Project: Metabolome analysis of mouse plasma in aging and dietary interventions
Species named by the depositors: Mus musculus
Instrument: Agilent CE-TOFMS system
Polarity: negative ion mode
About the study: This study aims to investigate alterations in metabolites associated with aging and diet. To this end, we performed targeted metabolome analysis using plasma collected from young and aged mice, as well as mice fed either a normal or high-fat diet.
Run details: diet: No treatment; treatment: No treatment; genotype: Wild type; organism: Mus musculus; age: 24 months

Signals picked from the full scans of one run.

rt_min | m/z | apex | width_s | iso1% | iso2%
20.61 | 120.983 | 2.4e3 | 5 | - | -
20.62 | 58.962 | 4.4e3 | 5 | - | -
20.62 | 92.660 | 1.3e3 | 4 | - | -
20.65 | 194.983 | 3.0e3 | 5 | - | -
20.65 | 118.109 | 1.8e3 | 9 | - | -
20.66 | 92.547 | 1.8e3 | 7 | - | -
20.67 | 121.611 | 1.5e3 | 5 | - | -
20.68 | 58.753 | 4.2e3 | 5 | - | -
20.69 | 121.713 | 1.5e3 | 6 | - | -
20.70 | 60.881 | 2.6e3 | 5 | - | -
20.72 | 119.981 | 6.4e3 | 7 | - | -
20.72 | 60.256 | 5.9e3 | 5 | - | -
20.72 | 61.308 | 1.9e3 | 5 | - | -
20.72 | 118.077 | 1.9e3 | 4 | - | -
20.72 | 61.764 | 1.5e3 | 5 | - | -
20.72 | 61.952 | 1.3e3 | 5 | - | -
20.72 | 64.990 | 1.3e3 | 12 | - | -
20.73 | 307.118 | 3.3e3 | 20 | - | -
20.73 | 194.993 | 3.2e3 | 7 | - | -
20.73 | 144.990 | 2.7e3 | 6 | - | -
20.73 | 122.046 | 2.7e3 | 5 | - | -
20.73 | 60.899 | 2.5e3 | 6 | - | -
20.73 | 61.655 | 1.6e3 | 5 | - | -
20.75 | 123.992 | 1.7e3 | 10 | - | -
20.77 | 152.063 | 1.6e3 | 5 | - | -
20.77 | 61.755 | 1.4e3 | 8 | - | -
20.78 | 58.596 | 3.6e3 | 11 | - | -
20.78 | 120.894 | 2.5e3 | 4 | - | -
20.79 | 61.604 | 1.7e3 | 8 | - | -
20.80 | 60.184 | 6.5e3 | 20 | - | -
20.80 | 118.476 | 1.9e3 | 5 | - | -
20.82 | 92.313 | 3.5e3 | 11 | - | -
20.82 | 106.025 | 2.2e3 | 29 | - | -
20.83 | 92.223 | 4.7e3 | 4 | - | -
20.83 | 61.117 | 2.6e3 | 5 | - | -
20.83 | 118.015 | 1.9e3 | 7 | - | -
20.83 | 61.792 | 1.5e3 | 4 | - | -
20.83 | 121.919 | 1.4e3 | 6 | - | -
20.85 | 60.238 | 5.8e3 | 5 | - | -
20.85 | 194.988 | 3.3e3 | 12 | - | -
20.86 | 120.996 | 2.4e3 | 7 | - | -
20.86 | 294.981 | 2.2e3 | 44 | - | -
20.86 | 61.326 | 2.0e3 | 3 | - | -
20.87 | 61.408 | 1.8e3 | 9 | - | -
20.87 | 61.659 | 1.7e3 | 5 | - | -
20.88 | 58.971 | 4.5e3 | 5 | - | -
20.88 | 60.437 | 4.2e3 | 5 | - | -
20.88 | 144.995 | 2.5e3 | 21 | - | -
20.88 | 681.045 | 2.0e3 | 5 | - | -
20.88 | 61.472 | 1.8e3 | 6 | - | -
20.88 | 89.027 | 1.3e3 | 7 | - | -
20.89 | 58.909 | 4.0e3 | 9 | - | -
20.89 | 118.489 | 1.9e3 | 5 | - | -
20.89 | 121.797 | 1.5e3 | 5 | - | -
20.90 | 60.599 | 3.5e3 | 4 | - | -
20.90 | 61.563 | 1.6e3 | 5 | - | -
20.90 | 123.993 | 1.5e3 | 7 | - | -
20.92 | 121.778 | 1.5e3 | 5 | - | -
20.94 | 120.280 | 5.3e3 | 8 | - | -
20.94 | 60.401 | 4.4e3 | 5 | - | -
20.94 | 118.868 | 1.5e3 | 6 | - | -
20.95 | 92.195 | 4.8e3 | 5 | - | -
20.95 | 92.380 | 2.8e3 | 7 | - | -
20.95 | 118.900 | 1.6e3 | 5 | - | -
20.96 | 75.980 | 2.3e3 | 178 | - | -
20.97 | 92.649 | 1.5e3 | 7 | - | -
20.97 | 92.671 | 1.4e3 | 3 | - | -
20.98 | 92.581 | 1.9e3 | 5 | - | -
20.98 | 118.844 | 1.5e3 | 5 | - | -
20.98 | 62.061 | 1.4e3 | 7 | - | -
20.99 | 61.454 | 1.9e3 | 3 | - | -
20.99 | 121.688 | 1.4e3 | 3 | - | -
21.02 | 121.405 | 1.8e3 | 4 | - | -
21.04 | 61.563 | 1.6e3 | 5 | - | -
21.04 | 65.998 | 1.4e3 | 5 | - | -
21.05 | 60.441 | 4.4e3 | 8 | - | -
21.05 | 121.239 | 2.2e3 | 5 | - | -
21.05 | 118.280 | 2.0e3 | 4 | - | -
21.06 | 60.736 | 3.1e3 | 7 | - | -
21.06 | 121.585 | 1.5e3 | 5 | - | -
21.07 | 150.047 | 1.5e3 | 37 | - | -
21.07 | 73.030 | 1.4e3 | 189 | - | -
21.08 | 62.028 | 2.3e3 | 4 | - | -
21.09 | 121.278 | 2.0e3 | 4 | - | -
21.09 | 124.035 | 1.8e3 | 6 | - | -
21.09 | 121.534 | 1.7e3 | 5 | - | -
21.10 | 58.941 | 4.5e3 | 10 | - | -
21.10 | 60.699 | 3.1e3 | 5 | - | -
21.10 | 122.046 | 2.5e3 | 9 | - | -
21.10 | 118.134 | 2.2e3 | 7 | - | -
21.10 | 61.673 | 1.5e3 | 5 | - | -
21.10 | 89.024 | 1.3e3 | 7 | - | -
21.11 | 60.840 | 2.8e3 | 6 | - | -
21.11 | 118.160 | 1.9e3 | 9 | - | -
21.12 | 92.190 | 5.7e3 | 6 | - | -
21.12 | 194.988 | 2.9e3 | 3 | - | -
21.14 | 118.964 | 1.7e3 | 4 | - | -
21.14 | 65.999 | 1.4e3 | 8 | - | -
21.15 | 144.990 | 2.2e3 | 5 | - | -
21.16 | 120.497 | 3.9e3 | 8 | - | -
